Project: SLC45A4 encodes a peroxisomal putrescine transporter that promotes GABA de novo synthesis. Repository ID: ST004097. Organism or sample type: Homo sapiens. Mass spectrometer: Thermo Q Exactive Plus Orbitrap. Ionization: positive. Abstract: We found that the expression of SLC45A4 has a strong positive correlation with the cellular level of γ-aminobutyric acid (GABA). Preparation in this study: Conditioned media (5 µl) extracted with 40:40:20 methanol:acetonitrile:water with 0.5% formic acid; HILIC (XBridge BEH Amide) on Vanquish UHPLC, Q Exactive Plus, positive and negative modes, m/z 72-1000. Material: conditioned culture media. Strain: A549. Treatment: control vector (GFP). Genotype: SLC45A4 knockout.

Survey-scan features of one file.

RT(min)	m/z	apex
5.76	275.089	4.0e4
5.76	276.832	3.9e4
5.76	381.110	2.4e5
5.76	96.928	2.4e5
5.76	321.131	2.3e5
5.76	353.079	1.7e5
5.76	138.919	9.8e4
5.76	249.073	9.8e4
5.76	409.184	8.4e4
5.76	312.902	8.3e4
5.76	214.926	7.8e4
5.76	122.965	6.4e4
5.76	187.037	4.8e4
5.76	167.928	4.3e4
5.77	237.979	2.1e5
5.77	315.084	1.7e5
5.77	236.915	1.3e5
5.77	258.074	6.6e4
5.77	196.853	5.0e4
5.77	319.115	4.6e4
5.77	117.067	4.2e4
5.77	316.920	4.2e4
5.77	139.915	1.5e5
5.78	162.900	1.0e5
5.78	257.090	7.0e4
5.78	158.040	4.9e4
5.78	232.842	4.4e4
5.79	261.074	2.1e5
5.79	202.926	1.2e5
5.79	255.063	8.4e4
5.79	296.928	5.9e4
5.79	293.100	5.4e4
5.79	453.210	5.0e4
5.79	301.116	4.6e4
5.79	289.068	4.1e4
5.79	205.047	4.0e4
5.79	298.814	4.0e4
5.79	112.896	1.4e5
5.79	305.100	1.0e5
5.79	240.882	9.8e4
5.79	379.137	5.4e4
5.79	285.953	4.9e4
5.79	251.897	4.6e4
5.79	114.893	4.6e4
5.80	129.139	1.9e5
5.80	81.988	5.2e4
5.81	177.135	2.0e5
5.81	247.058	1.4e5
5.81	213.942	2.1e5
5.81	232.811	8.3e4
5.81	316.995	4.4e4
5.82	234.082	9.6e4
5.83	279.102	5.0e4
5.83	100.087	8.2e4
5.84	193.012	9.8e4
5.84	193.996	5.5e4
5.84	205.143	4.6e4
5.84	244.034	4.2e4
5.84	120.091	3.8e4
5.85	221.007	7.8e4
5.85	242.029	5.3e4
5.85	196.023	1.2e5
5.85	126.991	8.5e4
5.85	103.062	7.3e4
5.85	236.018	5.9e4
5.85	337.000	4.5e4
5.85	119.086	4.5e4
5.86	273.073	2.3e5
5.86	399.995	4.2e4
5.87	252.171	1.2e5
5.87	217.115	5.9e4
5.87	161.165	4.6e4
5.87	240.180	4.1e4
5.87	269.018	1.1e5
5.87	75.100	6.4e4
5.87	183.113	4.5e4
5.87	140.057	4.2e4
5.88	591.072	7.5e4
5.88	98.072	7.2e4
5.88	89.054	6.4e4
5.88	204.994	5.7e4
5.88	226.017	4.2e4
5.88	124.087	2.3e5
5.88	203.032	8.8e4
5.88	151.197	6.6e4
5.88	86.061	5.8e4
5.89	553.117	1.5e5
5.89	221.140	1.5e5
5.89	575.099	1.3e5
5.89	301.041	9.6e4
5.89	375.098	8.4e4
5.89	143.118	6.6e4
5.89	150.179	5.4e4
5.89	345.231	4.8e4
5.89	216.028	4.1e4
5.89	147.169	1.1e5
5.89	416.249	6.1e4
5.89	210.097	5.1e4
5.89	227.187	4.9e4
5.90	112.112	1.2e5
